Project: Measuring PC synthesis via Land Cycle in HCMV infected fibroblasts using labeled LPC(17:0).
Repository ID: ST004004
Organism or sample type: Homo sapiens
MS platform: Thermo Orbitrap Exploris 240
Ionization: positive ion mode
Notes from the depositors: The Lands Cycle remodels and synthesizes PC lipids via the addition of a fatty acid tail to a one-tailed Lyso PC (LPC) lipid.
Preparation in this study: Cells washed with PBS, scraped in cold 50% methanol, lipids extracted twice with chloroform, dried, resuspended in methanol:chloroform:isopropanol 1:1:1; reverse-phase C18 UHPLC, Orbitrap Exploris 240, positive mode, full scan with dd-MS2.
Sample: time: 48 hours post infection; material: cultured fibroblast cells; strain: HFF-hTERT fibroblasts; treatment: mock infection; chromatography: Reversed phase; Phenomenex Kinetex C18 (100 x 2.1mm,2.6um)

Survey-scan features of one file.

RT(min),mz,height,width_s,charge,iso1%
15.48,1796.9827,6.6e4,3,1,94
15.54,1399.3118,1.3e5,5,1,94
15.56,1833.4933,5.0e4,3,-,-
15.74,904.8320,7.8e4,37,-,-
15.74,443.2311,5.4e4,46,-,-
15.78,497.3815,1.2e5,204,-,-
15.78,299.0616,5.6e4,74,-,-
15.82,676.5562,6.5e4,42,-,-
15.82,401.1845,5.2e4,75,-,-
15.87,499.4033,4.9e4,65,-,-
16.02,968.8627,5.6e4,76,-,-
16.09,517.4466,1.0e5,266,1,43
16.16,511.3972,5.2e4,79,-,-
16.17,906.8471,5.5e4,27,-,-
16.26,531.4621,8.1e4,34,-,-
16.26,962.9091,5.8e4,26,-,-
16.27,626.2330,5.0e4,81,-,-
16.33,512.2642,5.8e4,281,-,-
16.39,353.2661,6.5e4,208,-,-
16.39,763.7278,5.0e4,59,-,-
16.45,593.4658,5.2e4,111,-,-
16.46,768.7067,7.1e4,9,-,-
16.48,962.9090,5.9e4,28,-,-
16.49,209.1172,6.8e5,123,-,-
16.50,214.2165,4.9e4,17,-,-
16.52,393.2912,7.9e4,246,-,-
16.54,722.5266,4.9e4,47,-,-
16.56,835.2376,4.9e4,23,-,-
16.70,286.3015,8.0e4,273,-,-
16.70,574.3160,7.2e4,118,-,-
16.74,424.2175,1.7e5,563,-,-
16.79,904.8317,8.4e4,50,-,-
16.80,559.4930,7.6e4,136,-,-
16.86,988.9243,5.8e4,51,-,-
16.86,979.8504,5.4e4,58,-,-
16.89,441.1883,6.2e4,170,-,-
16.94,471.2141,2.8e5,492,-,-
16.94,231.0062,5.1e4,175,-,-
16.97,962.9097,7.3e4,25,-,-
17.00,550.2173,5.8e4,49,-,-
17.00,521.4392,5.0e4,114,-,-
17.02,209.1172,6.8e5,32,-,-
17.02,409.1621,1.4e5,441,-,-
17.04,532.2749,8.6e4,113,-,-
17.08,517.2195,1.0e5,33,-,-
17.08,532.4478,5.6e4,85,-,-
17.09,707.3546,8.0e4,81,-,-
17.15,382.3163,4.9e4,56,-,-
17.16,381.1672,6.5e5,484,-,-
17.18,467.1651,9.5e4,469,-,-
17.20,454.2281,6.4e4,138,-,-
17.24,450.3577,2.7e5,510,-,-
17.24,576.4174,5.8e4,100,-,-
17.24,485.1587,5.2e4,126,-,-
17.26,970.8782,5.3e4,42,-,-
17.26,509.2120,5.0e4,227,-,-
17.27,904.8316,8.7e4,35,-,-
17.33,725.3654,1.3e5,336,-,-
17.33,499.1832,6.5e4,94,-,-
17.33,762.2158,5.5e4,21,-,-
17.35,400.1811,5.7e5,456,-,-
17.35,490.2280,2.7e5,438,-,-
17.35,621.4969,4.9e4,14,-,-
17.37,536.4001,1.3e5,495,-,-
17.37,767.4120,6.0e4,201,-,-
17.39,279.2487,4.9e4,192,-,-
17.41,658.5885,5.1e4,81,-,-
17.42,417.1439,7.3e4,100,-,-
17.44,610.4099,1.3e5,387,-,-
17.44,503.3559,1.2e5,427,-,-
17.44,526.2023,1.1e5,157,-,-
17.45,451.3610,8.8e4,346,-,-
17.45,726.3688,7.4e4,128,-,-
17.46,988.9234,6.5e4,50,-,-
17.48,427.1726,3.3e5,421,-,-
17.48,786.4930,5.4e4,95,-,-
17.49,665.3081,1.0e5,211,-,-
17.49,554.3474,7.3e4,314,-,-
17.49,663.4957,4.9e4,18,-,-
17.50,472.2174,9.7e4,220,-,-
17.50,493.2583,8.7e4,104,-,-
17.50,757.3550,5.2e4,100,-,-
17.52,569.3664,1.7e5,383,-,-
17.52,930.8467,5.0e4,84,-,-
17.53,258.2701,8.5e4,110,-,-
17.53,312.3260,7.7e4,195,-,-
17.56,423.2142,6.3e5,533,-,-
17.57,484.1553,2.1e5,195,-,-
17.57,532.3631,6.2e4,141,-,-
17.59,943.8507,6.0e4,11,-,-
17.60,773.3650,5.6e4,64,-,-
17.60,666.3115,5.2e4,196,-,-
17.60,918.8466,5.0e4,58,1,48
17.61,469.2196,1.9e5,439,-,-
17.63,520.3632,4.8e5,385,-,-
17.63,611.4133,5.9e4,91,-,-
17.65,419.2428,2.0e5,467,-,-
17.65,464.3734,1.1e5,119,-,-
17.65,461.3090,6.3e4,168,-,-
17.67,521.3665,1.6e5,274,-,-
17.67,968.8626,5.4e4,32,-,-
17.67,436.2330,4.9e4,165,-,-
17.68,596.3580,5.1e4,26,-,-
17.68,491.2311,5.0e4,154,-,-
17.70,442.2280,4.3e5,443,-,-
17.70,502.3526,3.4e5,447,-,-
17.70,757.3549,5.3e4,137,-,-
17.71,381.2975,8.8e4,424,-,-
17.71,470.2229,6.1e4,63,-,-
17.72,579.2715,6.0e4,101,-,-
17.74,422.2173,2.0e5,459,-,-
17.74,683.3184,1.8e5,234,-,-
17.74,377.1959,1.3e5,396,1,32
17.74,457.1364,1.0e5,149,-,-
17.75,453.2247,2.3e5,463,-,-
17.75,341.1746,5.3e4,96,-,-
17.76,466.1447,6.9e4,113,-,-
17.76,457.1986,6.3e4,84,-,-
17.78,551.3561,7.9e4,78,-,-
17.78,420.3189,5.5e4,373,-,-
17.78,423.2206,5.0e4,80,-,-
17.79,531.2716,1.9e5,459,-,-
17.79,548.3581,1.1e5,80,-,-
17.79,648.5251,9.1e4,75,-,-
17.79,904.8315,7.7e4,11,-,-
17.79,979.8505,5.5e4,72,-,-
17.79,972.8940,5.2e4,90,-,-
17.81,428.1760,1.0e5,151,-,-
17.81,756.6976,6.2e4,35,-,-
17.81,835.2375,5.6e4,203,-,-
17.82,460.3057,1.8e5,377,-,-
17.82,720.4100,7.6e4,133,-,-
17.83,574.2020,5.7e4,85,-,-
17.85,448.2693,1.3e5,355,-,-
17.85,484.2751,8.7e4,267,-,-
17.85,431.2428,7.0e4,67,-,-
17.89,399.3662,8.2e4,201,-,-
17.90,658.4098,6.1e4,59,-,-
17.93,660.3528,8.4e4,142,-,-
17.93,904.8319,8.0e4,59,-,-
17.93,954.8472,5.8e4,42,-,-
17.96,550.3526,2.0e5,414,-,-
17.97,503.4135,6.3e4,72,-,-
17.97,804.5034,5.3e4,98,-,-
17.98,568.3630,4.4e5,444,-,-
17.98,763.7277,5.0e4,138,-,-
18.00,700.6355,1.4e5,239,-,-
18.00,563.4142,9.2e4,201,-,-
18.00,762.4566,6.4e4,81,-,-
18.03,878.8164,9.2e4,64,-,-
18.04,527.3196,9.1e4,299,-,-
18.04,401.1845,6.3e4,144,-,-
18.07,382.1706,1.6e5,452,-,-
18.08,412.1885,6.9e4,173,-,-
18.08,443.2312,6.5e4,149,-,-
18.09,377.2151,3.0e5,484,-,-
18.09,550.2173,4.9e4,105,-,-
18.13,214.2165,5.5e4,160,-,-
18.18,494.4113,1.4e5,383,-,-
18.27,506.3474,9.1e4,108,-,-
18.27,488.3006,8.4e4,146,-,-
18.27,684.3218,8.4e4,216,-,-
18.27,536.3370,5.4e4,139,-,-
18.35,678.3630,6.6e4,152,-,-
18.35,399.3379,5.4e4,31,-,-
18.42,258.2701,7.7e4,55,-,-
18.44,568.2490,6.3e4,65,-,-
18.46,225.1961,8.6e4,334,-,-
18.55,395.2258,3.3e5,491,-,-
18.59,878.8155,6.1e4,9,-,-
18.60,989.9284,5.9e4,39,-,-
18.60,429.0886,5.4e4,86,-,-
18.61,410.1655,5.5e4,129,-,-
18.78,878.8156,5.3e4,9,-,-
18.82,506.3110,5.3e4,75,-,-
18.85,490.3890,6.1e4,63,-,-
18.94,878.8166,7.3e4,12,-,-
18.96,442.2951,9.0e4,54,-,-
18.96,968.8627,5.1e4,10,-,-
19.01,410.3476,1.0e5,35,-,-
19.04,700.2517,5.4e4,42,-,-
19.09,535.1524,5.8e4,25,-,-
19.12,364.1600,5.4e4,130,-,-
19.16,904.8318,7.2e4,12,-,-
19.23,279.1590,1.7e5,708,-,-
19.29,258.2701,8.0e4,55,-,-
19.30,564.4313,2.2e5,574,-,-
19.31,904.8316,8.4e4,30,-,-
19.31,988.9238,5.6e4,10,1,69
19.42,794.4465,5.6e4,29,-,-
19.57,878.8161,6.3e4,20,-,-
19.70,641.5456,5.3e4,19,-,-
19.85,700.2515,5.5e4,126,-,-
19.86,447.3468,5.5e4,44,-,-
20.08,349.2948,6.5e4,118,-,-
20.29,258.2701,7.7e4,44,-,-
20.29,499.4032,5.0e4,7,-,-
20.42,478.3890,5.3e5,420,-,-
20.51,878.8160,6.8e4,84,-,-
20.56,420.3448,7.4e4,183,-,-
20.58,988.9224,5.6e4,28,-,-
20.68,363.1566,1.6e5,581,-,-
20.68,258.2700,7.8e4,7,-,-
20.68,441.2974,6.8e4,71,-,-
20.71,357.3183,8.6e4,257,-,-
20.74,295.1903,5.0e4,77,-,-
20.85,526.3162,2.7e5,475,-,-
20.85,414.2695,2.6e5,585,-,-
20.85,562.4100,2.3e5,410,-,-
20.85,464.2642,2.0e5,65,-,-
20.85,251.1641,1.8e5,529,-,-
20.85,479.3923,1.7e5,333,-,-
20.85,467.2621,1.1e5,60,-,-
20.85,396.3320,1.1e5,32,-,-
20.85,470.3687,9.8e4,24,-,-
20.85,405.2101,9.3e4,100,-,-
20.85,585.4840,8.7e4,4,-,-
20.85,415.2115,8.2e4,112,-,-
20.85,904.8317,6.6e4,29,-,-
20.85,461.2895,6.4e4,7,-,-
20.95,906.2578,5.1e4,56,1,78
20.97,963.9127,4.9e4,32,-,-
21.01,904.8295,5.8e4,6,-,-
21.11,474.0711,1.7e5,212,-,-
21.14,310.0085,6.9e4,40,-,-
21.14,904.8317,5.2e4,12,-,-
21.22,904.8316,6.0e4,11,-,-
21.27,495.2716,4.9e4,97,-,-
21.32,516.3319,1.2e5,183,-,-
21.33,285.1539,5.1e4,113,-,-
21.40,904.8314,5.7e4,6,-,-
21.41,878.8145,7.3e4,6,-,-
21.52,513.8425,9.8e4,72,-,-
21.64,447.3468,5.0e4,21,-,-
21.64,565.4345,4.9e4,25,-,-
21.66,258.2701,8.7e4,68,-,-
21.78,898.7852,7.0e5,3,1,64
21.78,902.8169,6.1e5,3,1,62
21.78,900.8010,6.1e5,3,-,-
21.78,664.4569,5.9e5,3,1,26
21.78,876.8011,5.7e5,3,1,67
21.78,628.5507,5.7e5,385,1,42
21.78,483.2716,5.4e5,495,1,20
21.78,656.5820,5.3e5,375,1,48
21.78,750.5581,5.1e5,3,1,37
21.78,600.5196,4.8e5,15,1,39
21.78,398.3629,4.4e5,111,-,-
21.78,404.2068,4.4e5,495,-,-
21.78,535.3968,4.1e5,572,-,-
21.78,528.4108,3.9e5,3,1,22
21.78,370.3032,3.8e5,3,-,-
21.78,572.4367,3.8e5,6,1,39
21.78,897.7723,3.7e5,3,-,-
21.78,684.6130,3.5e5,349,1,49
21.78,616.4628,3.4e5,6,1,36
21.78,586.4525,3.3e5,4,1,32
21.78,960.8947,3.1e5,3,-,-
21.78,712.6445,3.0e5,3,1,39
21.78,630.4786,3.0e5,4,1,31
21.78,542.4261,3.0e5,114,1,28
21.78,986.9105,3.0e5,3,-,-
21.78,873.7725,2.9e5,3,-,-
21.78,660.4890,2.7e5,8,1,33
21.78,875.7886,2.7e5,3,-,-
21.78,481.4252,2.6e5,3,1,35
21.78,850.7854,2.5e5,3,1,76
21.78,592.4626,2.5e5,551,-,-
21.78,484.3844,2.4e5,10,1,24
21.78,674.5046,2.4e5,4,1,37
21.78,274.2740,2.4e5,140,1,25
21.78,647.5217,2.4e5,545,-,-
21.78,662.6082,2.3e5,3,1,42
21.78,848.7691,2.3e5,3,1,57
21.78,498.4000,2.2e5,5,1,35
21.78,958.8790,2.2e5,3,-,-
21.78,616.5418,2.1e5,20,-,-
21.78,680.4800,2.1e5,3,-,-
21.78,435.3217,1.8e5,7,-,-
21.78,440.3581,1.8e5,118,-,-
21.78,740.6759,1.7e5,6,1,46
21.78,454.3738,1.7e5,12,-,-
21.78,585.4839,1.7e5,3,-,-
21.78,613.5148,1.7e5,3,-,-
21.78,565.5666,1.6e5,4,1,50
21.78,704.5150,1.6e5,7,1,35
21.78,641.5461,1.6e5,4,-,-
21.78,380.3523,1.6e5,7,-,-
21.78,572.4883,1.6e5,7,1,48
21.78,366.3730,1.6e5,4,-,-
21.78,894.7532,1.5e5,3,-,-
21.78,514.3949,1.5e5,7,-,-
21.78,934.8789,1.5e5,3,-,-
21.78,558.4211,1.5e5,6,-,-
21.78,509.4563,1.5e5,5,-,-
21.78,602.4472,1.5e5,9,-,-
21.78,537.5353,1.4e5,3,1,34
21.78,520.4359,1.4e5,26,-,-
21.78,646.4735,1.3e5,7,-,-
21.78,642.3422,1.2e5,34,-,-
21.78,488.3371,1.2e5,8,-,-
21.78,560.4792,1.2e5,322,-,-
21.78,728.6668,1.1e5,5,-,-
21.78,557.4525,1.1e5,3,-,-
21.78,824.7696,1.1e5,4,-,-
21.78,445.2697,1.1e5,6,-,-
21.78,505.3273,1.1e5,5,-,-
21.78,526.4312,1.0e5,6,-,-
21.78,341.3049,1.0e5,5,-,-
21.78,358.3679,1.0e5,391,-,-
21.78,877.7244,1.0e5,6,-,-
21.78,394.1780,1.0e5,3,-,-
21.78,507.3655,9.9e4,78,1,49
21.78,933.8661,9.7e4,3,-,-
21.78,335.2791,9.5e4,12,-,-
21.78,748.5412,9.3e4,6,-,-
21.78,946.8791,9.2e4,4,-,-
21.78,702.3995,8.9e4,38,1,69
21.78,906.8468,8.7e4,7,-,-
21.78,962.9071,8.5e4,4,-,-
21.78,978.8473,8.5e4,3,-,-
21.78,668.5823,8.3e4,3,-,-
21.78,722.5265,8.2e4,3,-,-
21.78,988.9217,8.2e4,12,-,-
21.78,838.7849,8.1e4,3,-,-
21.78,811.7571,7.9e4,2,-,-
21.78,718.5305,7.9e4,269,1,68
21.78,490.3162,7.8e4,5,-,-
21.78,690.4998,7.8e4,5,-,-
21.78,396.3472,7.5e4,8,-,-
21.78,426.3426,7.4e4,7,-,-
21.78,282.2791,7.3e4,6,-,-
21.78,954.8474,7.3e4,4,-,-
21.78,871.7568,7.1e4,2,-,-
21.78,463.2803,7.1e4,6,-,-
21.78,372.3471,6.9e4,7,-,-
21.78,465.2675,6.6e4,6,-,-
21.78,420.2462,6.5e4,25,-,-
21.78,556.4419,6.5e4,6,-,-
21.78,752.3996,6.5e4,12,-,-
21.78,576.4175,6.4e4,6,-,-
21.78,536.3372,6.0e4,12,-,-
21.78,968.8628,5.9e4,9,1,78
21.78,313.2737,5.7e4,10,-,-
21.78,430.2587,5.6e4,33,-,-
21.78,882.7587,5.6e4,13,-,-
21.78,614.4839,5.6e4,6,-,-
21.78,511.2804,5.5e4,5,-,-
21.78,966.8471,5.5e4,18,-,-
21.78,288.2896,5.4e4,18,-,-
21.78,382.3163,5.3e4,21,-,-
21.78,428.2796,5.3e4,9,-,-
21.78,634.4522,5.1e4,6,-,-
21.78,880.7432,4.9e4,12,-,-
21.78,540.5350,4.9e4,23,-,-
21.80,675.5528,1.2e5,532,-,-
21.80,446.2902,9.4e4,8,-,-
21.80,762.5569,7.0e4,9,-,-
21.80,512.3370,6.7e4,6,-,-
21.80,919.7144,6.3e4,15,1,65
21.80,685.4352,5.9e4,13,1,45
21.81,476.3065,6.0e4,5,-,-
21.81,543.3403,5.7e4,5,-,-
21.81,617.3845,5.3e4,6,-,-
21.82,565.3532,9.3e4,6,2,59
21.82,520.3325,8.7e4,6,-,-
21.82,1068.6462,4.9e4,4,1,47
21.84,564.3590,1.3e5,5,-,-
21.84,415.1518,1.1e5,48,1,26
21.84,876.5303,6.4e4,5,-,-
21.84,964.5830,5.9e4,5,-,-
21.84,920.5563,5.6e4,6,-,-
21.85,445.2333,1.8e5,7,1,31
21.85,607.4337,1.7e5,17,-,-
21.85,608.3853,1.2e5,5,1,26
21.85,635.4648,1.2e5,17,1,36
21.85,551.3710,1.2e5,18,-,-
21.85,425.1362,7.5e4,16,-,-
21.85,652.4114,7.4e4,6,-,-
21.85,609.3794,7.0e4,9,2,80
21.85,513.3222,4.9e4,5,2,50
21.86,306.2766,1.4e5,430,-,-
21.86,295.9565,1.2e5,17,-,-
21.86,580.4057,8.2e4,19,-,-
21.86,663.4959,6.6e4,19,-,-
21.86,535.3353,4.9e4,7,-,-
21.88,760.5849,2.8e5,3,-,-
21.88,587.3664,9.5e4,5,2,51
21.88,505.1989,8.7e4,20,-,-
21.89,397.1412,1.1e5,209,1,24
21.89,497.3818,9.5e4,12,-,-
21.90,579.4022,1.9e5,20,-,-
21.90,608.4369,5.8e4,27,-,-
21.90,487.1882,5.4e4,18,-,-
21.90,631.3926,5.2e4,8,2,76
21.92,278.2453,2.2e5,255,-,-
21.92,692.8347,8.4e4,9,-,-
21.92,556.8598,6.9e4,12,-,-
21.92,760.8218,6.3e4,12,-,-
21.92,447.9040,5.5e4,16,-,-
21.93,702.8634,1.9e5,10,-,-
